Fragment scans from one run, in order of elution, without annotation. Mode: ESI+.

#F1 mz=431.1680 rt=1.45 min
mass/charge: 431.167, 273.180, 371.306, 251.180, 389.168, 371.244, 104.992, 414.294, 414.343, 371.269, 320.916, 312.305, 311.242, 287.200
Abundance: 999, 207, 98, 69, 50, 49, 39, 31, 31, 30, 27, 27, 18, 17

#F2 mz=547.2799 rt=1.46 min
mass/charge: 547.282, 530.375, 184.073, 404.234, 292.235, 133.085, 529.370, 59.062, 177.112, 209.113, 248.207, 119.086, 134.090, 121.064
Abundance: 999, 985, 251, 228, 172, 166, 163, 116, 96, 88, 87, 84, 82, 69

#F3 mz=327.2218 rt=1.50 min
mass/charge: 267.162, 285.173, 98.985, 250.998, 174.992, 215.026, 152.060, 153.069, 233.036, 251.048, 309.281, 327.226, 295.224, 128.062
Abundance: 999, 422, 354, 249, 224, 193, 151, 133, 117, 111, 82, 70, 62, 45

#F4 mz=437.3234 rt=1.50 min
mass/charge: 437.323, 377.127, 377.268, 273.178, 261.044, 317.183, 355.191, 279.056, 395.140, 420.347, 335.191, 256.971, 393.315, 377.142
Abundance: 999, 130, 94, 51, 36, 32, 32, 30, 25, 23, 20, 18, 17, 16

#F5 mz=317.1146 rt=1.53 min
mass/charge: 317.114, 256.965, 274.976, 118.075, 98.979, 196.946, 121.098, 117.070, 274.990, 216.950, 300.251, 196.915, 111.041
Abundance: 999, 320, 124, 69, 55, 39, 36, 30, 27, 24, 19, 8, 6

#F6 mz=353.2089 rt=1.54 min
mass/charge: 353.208, 293.180, 335.299, 311.187, 195.097, 293.246, 336.295, 232.918, 329.202, 292.907, 281.172, 197.071, 311.204, 172.987
Abundance: 999, 153, 56, 41, 23, 22, 19, 19, 19, 14, 14, 12, 11, 11

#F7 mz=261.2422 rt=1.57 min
mass/charge: 98.975, 141.005, 99.979, 159.997, 201.026, 160.036, 57.073, 107.069, 220.095, 218.981, 158.995, 140.004, 201.061, 159.031
Abundance: 999, 278, 243, 203, 199, 178, 159, 146, 139, 139, 133, 125, 116, 114

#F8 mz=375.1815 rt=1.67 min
mass/charge: 375.182, 293.179, 315.170, 311.190, 334.212, 129.096, 256.968, 207.073, 333.175, 329.207, 274.975
Abundance: 999, 597, 221, 150, 42, 39, 37, 26, 17, 17, 15

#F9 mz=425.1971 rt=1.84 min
mass/charge: 425.199, 408.342, 407.332, 383.189, 408.258, 365.181, 89.060, 149.023, 133.086, 240.150, 408.294, 407.354, 155.011, 239.152
Abundance: 999, 287, 39, 36, 23, 19, 19, 18, 17, 14, 14, 13, 13, 13

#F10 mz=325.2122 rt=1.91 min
mass/charge: 325.212, 184.072, 309.218, 280.162, 293.243, 265.006, 240.101, 150.025, 309.209, 220.087, 153.131, 123.078, 308.238, 104.108
Abundance: 999, 36, 31, 30, 28, 24, 23, 21, 20, 20, 18, 16, 16, 15

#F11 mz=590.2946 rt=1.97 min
mass/charge: 590.294, 532.336, 473.263, 104.106, 327.287, 573.407, 146.981, 86.097, 532.387, 184.074
Abundance: 999, 921, 556, 44, 34, 22, 13, 13, 11, 10

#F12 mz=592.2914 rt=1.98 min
mass/charge: 592.294, 532.337, 473.262, 104.107, 534.349, 476.307, 327.288, 489.235, 451.345, 470.223, 534.338, 550.337, 474.271, 452.227
Abundance: 999, 903, 427, 104, 82, 62, 57, 53, 49, 35, 35, 27, 25, 25

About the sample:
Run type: pooled QC
Method: QTOF positive mode
Data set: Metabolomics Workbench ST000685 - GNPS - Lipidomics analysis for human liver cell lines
